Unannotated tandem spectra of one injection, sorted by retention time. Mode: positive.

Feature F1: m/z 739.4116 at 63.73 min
340.0187 (22), 347.3676 (30), 365.3995 (100), 370.4240 (32), 378.3791 (2), 379.3212 (2), 608.8522 (14), 614.6465 (2), 641.6720 (2), 681.7261 (2), 683.6461 (3), 695.7666 (2), 720.9685 (8), 722.2866 (67)

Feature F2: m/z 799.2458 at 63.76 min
184.0725 (90), 547.5485 (3), 548.5013 (4), 638.9508 (3), 659.7125 (100), 677.7058 (7), 739.8475 (7), 740.8486 (23), 741.7313 (18), 742.6528 (9), 757.4703 (16), 763.8676 (4), 781.8120 (31), 782.8942 (25)

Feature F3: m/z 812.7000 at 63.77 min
184.0481 (50), 208.0373 (10), 605.7639 (9), 627.6528 (61), 629.7172 (10), 632.6589 (12), 650.8287 (10), 671.7080 (8), 714.8359 (6), 725.6997 (12), 752.3947 (7), 753.7030 (100), 754.6451 (6), 794.8311 (63)

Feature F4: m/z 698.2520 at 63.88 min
149.0444 (65), 167.0550 (18), 207.0313 (7), 221.0836 (100), 225.0422 (87), 239.0941 (63), 281.0504 (31), 295.1023 (42), 299.0610 (51), 311.2936 (24), 312.2968 (18), 313.1130 (8), 355.0687 (11), 369.1208 (20)

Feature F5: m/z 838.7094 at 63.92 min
124.9993 (3), 146.9812 (12), 184.0727 (100), 185.0762 (3), 633.5767 (4), 655.5469 (6), 655.6287 (7), 773.5414 (3), 779.5094 (1), 779.6244 (4)

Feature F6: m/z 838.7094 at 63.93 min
184.0543 (15), 469.7143 (2), 653.6786 (30), 655.7402 (12), 658.8177 (5), 697.7450 (12), 761.6648 (7), 778.7970 (7), 779.7394 (100), 780.7562 (3), 791.7070 (14), 803.8036 (2), 820.9119 (21), 821.8284 (3)

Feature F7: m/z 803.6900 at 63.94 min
184.0679 (100), 185.0602 (18), 186.1023 (7), 662.7158 (2), 743.9535 (2), 745.8597 (1), 747.6796 (1), 760.6761 (2), 785.8208 (35)

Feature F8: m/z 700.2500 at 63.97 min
149.0445 (80), 167.0551 (24), 221.0836 (99), 222.0842 (27), 223.0798 (31), 225.0423 (100), 226.0423 (24), 227.0382 (28), 239.0942 (64), 240.0945 (19), 281.0507 (24), 295.1025 (23), 299.0610 (42), 301.0580 (24)

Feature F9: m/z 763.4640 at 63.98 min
184.0078 (43), 185.0900 (9), 321.9954 (16), 323.0602 (7), 389.4748 (14), 390.4772 (43), 407.4266 (30), 408.4674 (100), 579.6465 (8), 623.6859 (10), 640.6885 (15), 745.8782 (7), 746.9688 (26), 747.5945 (29)

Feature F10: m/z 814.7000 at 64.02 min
184.0459 (100), 185.0241 (13), 627.7645 (1), 629.6385 (20), 633.8142 (3), 634.7852 (6), 651.5083 (1), 652.8826 (3), 673.7732 (13), 754.7299 (1), 755.8289 (2), 794.5784 (1), 796.7968 (71), 797.7931 (4)

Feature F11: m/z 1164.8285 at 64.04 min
511.5237 (52), 560.4888 (49), 562.5045 (51), 625.7691 (56), 627.5721 (55), 747.8156 (61), 768.6855 (56), 775.8553 (67), 779.6990 (71), 795.9279 (84), 866.3480 (60), 962.8004 (54), 1019.0057 (100), 1147.1256 (79)

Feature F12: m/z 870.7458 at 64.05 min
95.0850 (2), 98.9844 (2), 124.9995 (6), 146.9816 (1), 163.0750 (3), 184.0727 (100), 185.0764 (19), 186.0768 (5), 220.1322 (4), 252.2674 (3), 264.2679 (31), 282.2768 (4), 309.2783 (2), 368.3553 (2)

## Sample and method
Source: Homo sapiens
MS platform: LTQ Orbitrap Velos
Preparation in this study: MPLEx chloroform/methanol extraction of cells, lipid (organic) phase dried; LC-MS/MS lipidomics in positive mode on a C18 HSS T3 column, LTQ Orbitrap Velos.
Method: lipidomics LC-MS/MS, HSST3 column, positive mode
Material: primary lung fibroblasts
Time: 36 h
Treatment: icMERS-CoV infection
Title: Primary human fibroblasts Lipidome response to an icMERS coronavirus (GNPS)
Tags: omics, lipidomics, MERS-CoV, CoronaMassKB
